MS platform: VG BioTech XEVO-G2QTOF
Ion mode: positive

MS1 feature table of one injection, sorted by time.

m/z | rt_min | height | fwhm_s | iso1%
136.951 | 0.07 | 1.5e2 | 1 | -
164.946 | 0.10 | 1.2e2 | 3 | -
139.965 | 0.10 | 2.3e2 | 5 | -
131.929 | 0.12 | 1.4e2 | 2 | -
118.946 | 0.12 | 2.3e2 | 3 | -
156.965 | 0.13 | 2.0e2 | 6 | -
161.973 | 0.13 | 1.5e2 | 4 | -
96.959 | 0.13 | 1.4e2 | 2 | -
159.964 | 0.13 | 4.4e2 | 8 | -
161.969 | 0.13 | 1.6e2 | 3 | -
112.955 | 0.14 | 1.6e2 | 3 | -
154.969 | 0.15 | 1.6e2 | 4 | -
182.960 | 0.15 | 1.6e2 | 6 | -
154.964 | 0.16 | 1.4e2 | 4 | -
169.978 | 0.16 | 1.2e2 | 5 | -
139.988 | 0.16 | 1.3e2 | 3 | -
128.969 | 0.17 | 1.3e2 | 5 | -
110.019 | 0.17 | 1.2e2 | 6 | -
107.951 | 0.19 | 2.4e2 | 5 | -
159.965 | 0.21 | 3.5e2 | 5 | -
142.958 | 0.21 | 1.8e2 | 3 | -
140.994 | 0.21 | 1.6e2 | 5 | -
169.982 | 0.21 | 1.2e2 | 3 | -
107.949 | 0.21 | 2.7e2 | 5 | -
142.962 | 0.22 | 2.8e2 | 1 | -
96.959 | 0.22 | 2.6e2 | 4 | -
156.966 | 0.22 | 2.4e2 | 2 | -
146.936 | 0.22 | 2.0e2 | 7 | -
147.931 | 0.22 | 1.7e2 | 5 | -
139.962 | 0.24 | 2.9e2 | 9 | -
149.934 | 0.24 | 1.6e2 | 5 | -
130.008 | 0.26 | 2.1e2 | 2 | -
153.125 | 0.26 | 1.8e2 | 3 | -
142.964 | 0.26 | 1.5e2 | 3 | -
184.988 | 0.27 | 2.0e2 | 5 | -
171.991 | 0.28 | 1.6e2 | 4 | -
97.965 | 0.28 | 1.6e2 | 1 | -
258.887 | 0.28 | 1.4e2 | 3 | -
107.949 | 0.29 | 2.9e2 | 3 | -
145.955 | 0.29 | 1.7e2 | 5 | -
182.986 | 0.29 | 4.3e2 | 6 | -
163.935 | 0.30 | 2.1e2 | 2 | -
148.973 | 0.30 | 1.5e2 | 5 | -
169.977 | 0.30 | 1.2e2 | 3 | -
184.985 | 0.31 | 2.9e2 | 3 | -
171.996 | 0.31 | 1.3e2 | 2 | -
146.939 | 0.31 | 1.6e2 | 4 | -
89.942 | 0.32 | 1.2e2 | 4 | -
202.947 | 0.32 | 1.2e2 | 3 | -
97.969 | 0.35 | 2.4e2 | 8 | -
182.958 | 0.36 | 1.5e2 | 2 | -
139.965 | 0.36 | 2.6e2 | 6 | -
96.961 | 0.36 | 2.5e2 | 3 | -
96.958 | 0.38 | 2.4e2 | 3 | -
130.008 | 0.38 | 2.0e2 | 4 | -
145.957 | 0.38 | 1.5e2 | 2 | -
184.985 | 0.39 | 2.7e2 | 6 | -
161.969 | 0.39 | 1.7e2 | 2 | -
187.962 | 0.39 | 1.2e2 | 3 | -
142.962 | 0.39 | 2.8e2 | 4 | -
142.955 | 0.40 | 1.2e2 | 3 | -
147.931 | 0.40 | 1.6e2 | 3 | -
223.063 | 0.40 | 1.2e2 | 7 | -
149.931 | 0.41 | 2.0e2 | 2 | -
159.966 | 0.41 | 4.1e2 | 15 | -
145.953 | 0.41 | 2.0e2 | 6 | -
154.966 | 0.42 | 1.4e2 | 4 | -
114.969 | 0.43 | 1.8e2 | 2 | -
182.962 | 0.43 | 1.4e2 | 3 | -
159.972 | 0.44 | 2.2e2 | 2 | -
136.956 | 0.44 | 1.2e2 | 1 | -
107.956 | 0.45 | 1.2e2 | 1 | -
107.950 | 0.46 | 3.4e2 | 5 | -
139.963 | 0.46 | 2.8e2 | 9 | -
130.007 | 0.47 | 1.5e2 | 5 | -
199.985 | 0.50 | 1.3e2 | 5 | -
186.979 | 0.50 | 1.2e2 | 4 | -
96.961 | 0.51 | 2.4e2 | 8 | -
184.983 | 0.52 | 2.3e2 | 7 | -
117.938 | 0.52 | 1.2e2 | 4 | -
142.959 | 0.53 | 2.2e2 | 7 | -
117.931 | 0.53 | 2.8e2 | 4 | -
136.956 | 0.53 | 1.4e2 | 4 | -
186.983 | 0.54 | 1.3e2 | 3 | -
161.972 | 0.55 | 1.2e2 | 4 | -
139.960 | 0.56 | 1.6e2 | 2 | -
147.934 | 0.56 | 1.3e2 | 2 | -
97.972 | 0.57 | 2.0e2 | 3 | -
145.952 | 0.57 | 2.0e2 | 4 | -
136.950 | 0.57 | 1.5e2 | 2 | -
89.939 | 0.58 | 1.6e2 | 2 | -
117.934 | 0.59 | 3.3e2 | 14 | -
156.967 | 0.60 | 2.7e2 | 8 | -
142.963 | 0.60 | 2.6e2 | 9 | -
223.061 | 0.60 | 1.4e2 | 3 | -
130.008 | 0.61 | 1.6e2 | 2 | -
184.987 | 0.61 | 3.4e2 | 8 | -
149.932 | 0.61 | 1.2e2 | 3 | -
158.003 | 0.62 | 2.1e2 | 10 | -
146.937 | 0.62 | 1.7e2 | 8 | -
107.946 | 0.62 | 1.3e2 | 2 | -
112.956 | 0.62 | 1.3e2 | 2 | -
161.966 | 0.62 | 1.3e2 | 4 | -
128.954 | 0.63 | 3.5e2 | 4 | -
184.983 | 0.63 | 1.9e2 | 3 | -
145.955 | 0.66 | 1.4e2 | 7 | -
154.966 | 0.66 | 2.1e2 | 3 | -
97.966 | 0.67 | 2.9e2 | 3 | -
159.970 | 0.67 | 2.6e2 | 6 | -
182.964 | 0.67 | 1.4e2 | 3 | -
139.961 | 0.67 | 2.3e2 | 3 | -
156.964 | 0.67 | 1.9e2 | 1 | -
117.935 | 0.68 | 2.9e2 | 2 | -
113.965 | 0.68 | 3.6e2 | 3 | -
139.968 | 0.68 | 2.3e2 | 2 | -
153.124 | 0.69 | 1.9e2 | 2 | -
160.995 | 0.75 | 3.9e2 | 5 | -
263.934 | 0.79 | 3.2e2 | 10 | -
130.965 | 0.92 | 3.7e2 | 5 | -
204.088 | 0.94 | 2.9e2 | 10 | -
70.065 | 0.94 | 2.6e2 | 4 | -
494.003 | 0.94 | 2.5e2 | 5 | -
433.021 | 0.94 | 2.3e2 | 6 | -
174.038 | 0.94 | 2.2e2 | 5 | -
306.000 | 0.95 | 4.4e2 | 9 | -
95.050 | 0.95 | 4.1e2 | 4 | -
265.012 | 0.95 | 3.8e2 | 8 | -
136.075 | 0.95 | 3.5e2 | 3 | -
102.092 | 0.95 | 3.4e2 | 8 | -
276.999 | 0.95 | 3.1e2 | 5 | -
101.024 | 0.95 | 2.8e2 | 8 | -
171.027 | 0.95 | 2.6e2 | 9 | -
106.049 | 0.95 | 2.2e2 | 5 | -
233.982 | 0.95 | 2.1e2 | 8 | -
113.025 | 0.95 | 1.8e2 | 9 | -
150.078 | 0.97 | 4.4e2 | 8 | -
256.128 | 0.97 | 3.7e2 | 9 | -
166.087 | 0.97 | 3.1e2 | 10 | -
837.109 | 0.97 | 2.9e2 | 5 | -
225.022 | 0.97 | 2.6e2 | 8 | -
324.011 | 0.97 | 2.5e2 | 9 | -
354.608 | 0.97 | 2.5e2 | 8 | -
231.100 | 0.97 | 2.2e2 | 6 | -
161.050 | 0.97 | 1.4e2 | 9 | -
157.025 | 0.99 | 3.8e2 | 6 | -
279.044 | 0.99 | 3.2e2 | 5 | -
517.004 | 0.99 | 2.8e2 | 8 | -
664.111 | 0.99 | 2.3e2 | 7 | -
123.055 | 0.99 | 2.1e2 | 7 | -
264.024 | 0.99 | 2.1e2 | 8 | -
136.062 | 0.99 | 1.9e2 | 9 | -
368.003 | 1.01 | 3.1e2 | 9 | -
356.151 | 1.01 | 2.5e2 | 6 | -
441.029 | 1.01 | 1.6e2 | 9 | -
247.965 | 1.01 | 1.2e2 | 7 | -
292.019 | 1.03 | 2.1e2 | 8 | -
123.010 | 1.03 | 1.8e2 | 8 | -
388.997 | 1.06 | 1.6e2 | 7 | -
229.972 | 1.07 | 3.6e2 | 9 | -
324.975 | 1.07 | 2.2e2 | 12 | -
167.976 | 1.07 | 1.5e2 | 6 | -
285.909 | 1.07 | 1.5e2 | 5 | -
247.043 | 1.07 | 1.3e2 | 9 | -
189.043 | 1.08 | 3.7e2 | 19 | -
405.021 | 1.08 | 2.5e2 | 5 | -
72.084 | 1.08 | 2.2e2 | 9 | -
160.063 | 1.08 | 1.6e2 | 4 | -
230.985 | 1.09 | 2.9e2 | 8 | -
319.984 | 1.09 | 2.2e2 | 9 | -
159.943 | 1.10 | 2.5e2 | 10 | -
213.959 | 1.10 | 2.2e2 | 3 | -
162.017 | 1.10 | 1.7e2 | 9 | -
598.890 | 1.10 | 1.5e2 | 3 | -
261.041 | 1.10 | 1.4e2 | 3 | -
162.027 | 1.10 | 1.3e2 | 12 | -
275.977 | 1.11 | 4.0e2 | 8 | -
405.007 | 1.11 | 3.9e2 | 19 | -
177.955 | 1.11 | 3.5e2 | 8 | -
113.964 | 1.11 | 2.4e2 | 7 | -
71.013 | 1.11 | 1.8e2 | 11 | -
474.855 | 1.11 | 1.5e2 | 4 | -
143.034 | 1.12 | 4.1e2 | 10 | -
310.093 | 1.12 | 3.5e2 | 6 | -
259.965 | 1.12 | 2.5e2 | 5 | -
99.008 | 1.12 | 2.2e2 | 5 | -
405.013 | 1.12 | 2.1e2 | 18 | -
334.972 | 1.12 | 1.6e2 | 11 | -
344.917 | 1.12 | 1.3e2 | 14 | -
305.028 | 1.12 | 1.2e2 | 6 | -
363.976 | 1.13 | 3.2e2 | 7 | -
206.958 | 1.13 | 2.6e2 | 8 | -
172.065 | 1.13 | 1.5e2 | 10 | -
203.951 | 1.13 | 1.4e2 | 7 | -
289.975 | 1.13 | 1.3e2 | 7 | -
229.976 | 1.14 | 4.3e2 | 17 | -
101.021 | 1.14 | 3.2e2 | 8 | -
131.034 | 1.15 | 3.2e2 | 9 | -
133.033 | 1.15 | 1.5e2 | 8 | -
344.930 | 1.19 | 2.7e2 | 7 | -
158.963 | 1.19 | 2.4e2 | 8 | -
148.033 | 1.19 | 1.8e2 | 15 | -
204.023 | 1.19 | 1.5e2 | 10 | -
421.986 | 1.19 | 1.3e2 | 10 | -
232.991 | 1.22 | 3.1e2 | 12 | -
682.910 | 1.22 | 2.1e2 | 12 | -
335.992 | 1.22 | 1.9e2 | 11 | -
212.008 | 1.22 | 1.4e2 | 8 | -
158.016 | 1.24 | 3.1e2 | 6 | -
435.981 | 1.24 | 2.9e2 | 11 | -
246.955 | 1.24 | 2.4e2 | 16 | -
231.993 | 1.24 | 2.0e2 | 9 | -
223.068 | 1.24 | 1.5e2 | 6 | -
291.961 | 1.25 | 3.2e2 | 16 | -
134.043 | 1.25 | 1.9e2 | 8 | -
143.037 | 1.25 | 1.8e2 | 7 | -
204.019 | 1.25 | 1.6e2 | 22 | -
683.923 | 1.25 | 1.6e2 | 10 | -
159.016 | 1.25 | 1.2e2 | 10 | -
435.974 | 1.27 | 3.4e2 | 8 | -
115.041 | 1.27 | 1.9e2 | 8 | -
131.020 | 1.27 | 1.8e2 | 12 | -
166.086 | 1.28 | 4.3e2 | 11 | -
391.977 | 1.28 | 3.2e2 | 7 | -
68.997 | 1.28 | 3.1e2 | 7 | -
264.962 | 1.28 | 2.6e2 | 14 | -
381.073 | 1.28 | 2.5e2 | 6 | -
187.940 | 1.28 | 1.7e2 | 10 | -
128.105 | 1.28 | 1.7e2 | 7 | -
141.006 | 1.28 | 1.5e2 | 24 | -
101.024 | 1.28 | 1.3e2 | 7 | -
112.011 | 1.32 | 3.1e2 | 13 | -
544.082 | 1.32 | 1.5e2 | 9 | -
174.072 | 1.32 | 1.4e2 | 10 | -
205.950 | 1.32 | 1.4e2 | 10 | -
423.007 | 1.32 | 1.4e2 | 10 | -
187.988 | 1.32 | 1.3e2 | 8 | -
336.942 | 1.34 | 1.5e2 | 8 | -
335.067 | 1.35 | 1.4e2 | 7 | -
152.053 | 1.35 | 1.3e2 | 7 | -
220.115 | 1.35 | 1.2e2 | 13 | -
287.980 | 1.37 | 3.5e2 | 8 | -
251.070 | 1.37 | 2.0e2 | 10 | -
231.100 | 1.37 | 1.8e2 | 9 | -
180.055 | 1.39 | 2.1e2 | 8 | -
264.957 | 1.39 | 1.5e2 | 12 | -
76.021 | 1.39 | 1.2e2 | 10 | -
291.947 | 1.40 | 2.9e2 | 14 | -
147.076 | 1.40 | 2.8e2 | 11 | -
509.036 | 1.40 | 1.9e2 | 8 | -
340.074 | 1.40 | 1.8e2 | 7 | -
311.086 | 1.40 | 1.7e2 | 7 | -
305.966 | 1.40 | 1.6e2 | 8 | -
172.010 | 1.42 | 2.6e2 | 16 | -
291.065 | 1.42 | 2.4e2 | 7 | -
465.198 | 1.42 | 1.9e2 | 6 | -
190.107 | 1.42 | 1.7e2 | 13 | -
290.080 | 1.42 | 1.6e2 | 8 | -
116.070 | 1.42 | 1.3e2 | 13 | -
68.996 | 1.46 | 3.2e2 | 14 | -
269.152 | 1.46 | 1.6e2 | 9 | -
482.100 | 1.46 | 1.4e2 | 5 | -
420.966 | 1.46 | 1.3e2 | 22 | -
137.061 | 1.47 | 2.7e2 | 8 | -
420.975 | 1.47 | 2.5e2 | 13 | -
436.986 | 1.47 | 2.2e2 | 9 | -
435.976 | 1.47 | 2.1e2 | 10 | -
439.973 | 1.49 | 3.7e2 | 9 | -
408.031 | 1.49 | 3.4e2 | 19 | -
98.985 | 1.49 | 3.1e2 | 4 | -
242.980 | 1.49 | 1.8e2 | 14 | -
874.937 | 1.49 | 1.3e2 | 8 | -
431.937 | 1.49 | 1.3e2 | 7 | -
347.980 | 1.51 | 4.4e2 | 7 | -
289.982 | 1.51 | 1.9e2 | 17 | -
87.008 | 1.51 | 1.5e2 | 13 | -
277.025 | 1.51 | 1.2e2 | 12 | -
158.013 | 1.52 | 4.4e2 | 12 | -
442.979 | 1.52 | 3.5e2 | 10 | -
131.052 | 1.52 | 2.2e2 | 13 | -
303.983 | 1.52 | 1.9e2 | 9 | -
144.106 | 1.52 | 1.6e2 | 8 | -
87.005 | 1.52 | 1.3e2 | 9 | -
155.976 | 1.58 | 1.3e2 | 15 | -
120.064 | 1.59 | 1.6e2 | 7 | -
172.011 | 1.59 | 1.4e2 | 7 | -
143.951 | 1.59 | 1.2e2 | 14 | -
128.950 | 1.60 | 2.7e2 | 5 | -
158.006 | 1.60 | 1.6e2 | 4 | -
142.123 | 1.60 | 1.4e2 | 5 | -
428.038 | 1.60 | 1.4e2 | 12 | -
127.038 | 1.61 | 2.4e2 | 6 | -
287.975 | 1.61 | 2.1e2 | 7 | -
202.948 | 1.61 | 2.0e2 | 4 | -
102.055 | 1.61 | 1.5e2 | 10 | -
158.019 | 1.61 | 1.3e2 | 2 | -
291.955 | 1.62 | 3.7e2 | 6 | -
256.128 | 1.62 | 2.9e2 | 7 | -
123.056 | 1.62 | 1.8e2 | 10 | -
153.127 | 1.62 | 1.6e2 | 2 | -
113.963 | 1.63 | 2.2e2 | 4 | -
187.937 | 1.63 | 1.5e2 | 5 | -
335.989 | 1.63 | 1.3e2 | 4 | -
184.985 | 1.64 | 1.2e2 | 4 | -
438.977 | 1.65 | 3.0e2 | 5 | -
113.960 | 1.66 | 1.8e2 | 2 | -
84.044 | 1.66 | 1.6e2 | 15 | -
336.950 | 1.66 | 1.5e2 | 2 | -
256.133 | 1.66 | 1.4e2 | 5 | -
215.013 | 1.66 | 1.3e2 | 2 | -
172.094 | 1.66 | 1.9e2 | 5 | -
202.955 | 1.67 | 4.3e2 | 2 | -
128.950 | 1.67 | 3.2e2 | 4 | -
114.054 | 1.67 | 2.0e2 | 7 | -
186.113 | 1.67 | 1.9e2 | 2 | -
264.959 | 1.67 | 1.8e2 | 2 | -
159.966 | 1.67 | 1.7e2 | 2 | -
381.076 | 1.68 | 1.8e2 | 3 | -
174.075 | 1.68 | 1.5e2 | 3 | -
189.040 | 1.68 | 1.2e2 | 5 | -
179.052 | 1.69 | 1.5e2 | 3 | -
114.972 | 1.69 | 1.2e2 | 5 | -
230.996 | 1.69 | 2.7e2 | 5 | -
335.977 | 1.69 | 2.1e2 | 3 | -
143.959 | 1.69 | 2.0e2 | 4 | -
144.066 | 1.69 | 1.4e2 | 9 | -
175.019 | 1.72 | 2.8e2 | 4 | -
205.954 | 1.72 | 2.1e2 | 5 | -
135.945 | 1.72 | 1.4e2 | 4 | -
437.954 | 1.72 | 1.2e2 | 4 | -
202.951 | 1.72 | 4.1e2 | 5 | -
158.000 | 1.72 | 1.5e2 | 6 | -
96.960 | 1.72 | 1.4e2 | 3 | -
189.955 | 1.73 | 2.4e2 | 2 | -
84.044 | 1.73 | 2.1e2 | 6 | -
147.046 | 1.73 | 1.4e2 | 6 | -
277.035 | 1.74 | 2.4e2 | 3 | -
113.964 | 1.74 | 2.2e2 | 8 | -
202.955 | 1.74 | 4.4e2 | 6 | -
166.085 | 1.74 | 1.9e2 | 2 | -
127.039 | 1.74 | 1.8e2 | 3 | -
428.040 | 1.74 | 1.6e2 | 5 | -
242.983 | 1.74 | 1.5e2 | 9 | -
172.951 | 1.74 | 1.3e2 | 5 | -
179.048 | 1.74 | 1.3e2 | 3 | -
309.096 | 1.74 | 1.2e2 | 2 | -
186.109 | 1.75 | 4.2e2 | 5 | -
251.140 | 1.75 | 3.5e2 | 5 | 40
319.974 | 1.75 | 2.9e2 | 2 | -
332.132 | 1.75 | 1.9e2 | 2 | -
381.080 | 1.75 | 1.7e2 | 5 | -
217.952 | 1.75 | 1.5e2 | 4 | -
158.005 | 1.75 | 1.5e2 | 2 | -
201.954 | 1.76 | 3.1e2 | 11 | -
172.097 | 1.76 | 1.5e2 | 7 | -
241.155 | 1.77 | 3.4e2 | 10 | -
113.960 | 1.77 | 2.9e2 | 4 | -
137.077 | 1.77 | 2.1e2 | 2 | -
289.975 | 1.77 | 1.6e2 | 5 | -
182.987 | 1.77 | 1.6e2 | 4 | -
175.087 | 1.78 | 3.2e2 | 6 | -
123.043 | 1.78 | 3.0e2 | 6 | -
147.041 | 1.78 | 2.9e2 | 4 | -
213.979 | 1.78 | 2.2e2 | 4 | -
102.055 | 1.78 | 1.4e2 | 4 | -
242.067 | 1.78 | 1.4e2 | 5 | -
289.970 | 1.79 | 2.3e2 | 4 | -
183.079 | 1.79 | 2.1e2 | 5 | -
187.000 | 1.80 | 1.3e2 | 5 | -
170.067 | 1.80 | 1.3e2 | 4 | -
153.134 | 1.81 | 1.4e2 | 7 | -
186.985 | 1.81 | 1.3e2 | 3 | -
291.951 | 1.82 | 2.5e2 | 5 | -
103.038 | 1.82 | 1.9e2 | 5 | -
181.096 | 1.82 | 1.6e2 | 7 | -
322.109 | 1.82 | 1.3e2 | 6 | -
476.125 | 1.83 | 2.1e2 | 7 | -
130.051 | 1.86 | 3.4e2 | 4 | -
163.037 | 1.86 | 2.1e2 | 4 | -
136.062 | 1.87 | 2.7e2 | 2 | -
166.086 | 1.87 | 1.7e2 | 5 | -
335.941 | 1.88 | 3.4e2 | 5 | -
259.081 | 1.88 | 2.4e2 | 4 | -
237.082 | 1.88 | 1.4e2 | 4 | -
87.100 | 1.88 | 2.0e2 | 7 | -
308.191 | 1.88 | 1.7e2 | 3 | -
153.125 | 1.88 | 1.5e2 | 4 | -
206.116 | 1.88 | 1.3e2 | 2 | -
171.993 | 1.89 | 2.1e2 | 3 | -
110.017 | 1.89 | 1.4e2 | 4 | -
184.129 | 1.89 | 1.3e2 | 2 | -
130.048 | 1.89 | 3.7e2 | 4 | -
158.002 | 1.90 | 2.9e2 | 8 | -
184.990 | 1.90 | 1.5e2 | 4 | -
259.078 | 1.90 | 2.2e2 | 3 | -
405.097 | 1.91 | 1.4e2 | 4 | -
198.151 | 1.91 | 1.3e2 | 3 | -
142.125 | 1.92 | 2.0e2 | 3 | -
284.098 | 1.92 | 3.9e2 | 3 | -
142.121 | 1.92 | 2.3e2 | 4 | -
405.090 | 1.92 | 1.2e2 | 4 | -
